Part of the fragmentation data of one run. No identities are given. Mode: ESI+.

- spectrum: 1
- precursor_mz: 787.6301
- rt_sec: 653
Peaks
(124.103) 15
(184.097) 18
(323.194) 11
(593.471) 9
(679.488) 8
(705.619) 11
(727.600) 14
(728.618) 10
(784.264) 15
(787.632) 100

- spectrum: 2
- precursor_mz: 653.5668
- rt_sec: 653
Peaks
(166.114) 12
(219.136) 14
(267.125) 12
(335.271) 13
(359.221) 12
(427.392) 14
(597.416) 12
(611.565) 17
(650.540) 16
(653.568) 100

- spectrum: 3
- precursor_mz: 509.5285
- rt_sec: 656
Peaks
(111.136) 18
(140.123) 19
(324.344) 19
(373.289) 18
(397.364) 30
(398.365) 19
(451.416) 16
(469.484) 52
(507.517) 25
(509.531) 100

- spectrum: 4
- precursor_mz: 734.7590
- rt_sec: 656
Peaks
(124.155) 13
(184.137) 24
(323.217) 11
(354.291) 12
(376.305) 13
(450.402) 17
(599.567) 13
(608.593) 12
(731.817) 14
(734.759) 100

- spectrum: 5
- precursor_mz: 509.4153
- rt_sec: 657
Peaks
(85.088) 12
(137.154) 14
(324.244) 17
(371.294) 14
(373.277) 14
(397.277) 64
(398.283) 35
(469.383) 16
(499.447) 13
(509.417) 100

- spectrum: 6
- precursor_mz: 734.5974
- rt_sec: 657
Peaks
(184.099) 33
(231.162) 18
(261.165) 17
(324.143) 18
(376.211) 24
(404.272) 24
(404.298) 19
(499.527) 16
(662.687) 18
(734.599) 100

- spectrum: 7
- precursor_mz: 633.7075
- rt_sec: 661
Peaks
(180.164) 10
(195.151) 14
(203.126) 10
(211.186) 11
(343.357) 10
(521.530) 46
(522.534) 15
(523.550) 13
(559.908) 12
(633.707) 100

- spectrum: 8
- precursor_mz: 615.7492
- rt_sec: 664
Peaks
(125.145) 14
(175.117) 15
(177.168) 100
(178.170) 14
(193.206) 23
(309.339) 22
(337.385) 33
(338.379) 12
(469.552) 28
(497.600) 16

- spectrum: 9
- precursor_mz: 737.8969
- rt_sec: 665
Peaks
(301.184) 17
(308.290) 16
(311.327) 19
(322.347) 17
(391.437) 23
(413.373) 17
(622.654) 18
(733.799) 23
(734.839) 67
(735.831) 100

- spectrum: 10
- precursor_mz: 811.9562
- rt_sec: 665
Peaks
(184.152) 68
(283.261) 36
(362.321) 57
(362.385) 40
(380.336) 64
(436.423) 42
(534.499) 38
(535.498) 36
(705.850) 100
(809.224) 46

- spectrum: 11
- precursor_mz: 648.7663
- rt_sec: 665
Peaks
(177.170) 36
(190.207) 33
(265.295) 35
(286.271) 100
(287.270) 42
(304.288) 35
(378.394) 39
(406.398) 34
(407.404) 32
(648.763) 59

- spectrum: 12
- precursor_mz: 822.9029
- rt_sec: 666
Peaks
(295.249) 15
(343.288) 18
(696.775) 15
(761.846) 35
(818.927) 14
(819.006) 24
(819.881) 29
(820.722) 15
(820.903) 80
(822.901) 100

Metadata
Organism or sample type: Mus musculus
Mass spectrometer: maXis
Study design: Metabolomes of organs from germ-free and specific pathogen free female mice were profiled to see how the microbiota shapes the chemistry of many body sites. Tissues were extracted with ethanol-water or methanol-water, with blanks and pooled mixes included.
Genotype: germ free
Extract: methanol-water (1:1)
Method: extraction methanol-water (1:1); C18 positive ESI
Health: healthy
Sex: female
Study: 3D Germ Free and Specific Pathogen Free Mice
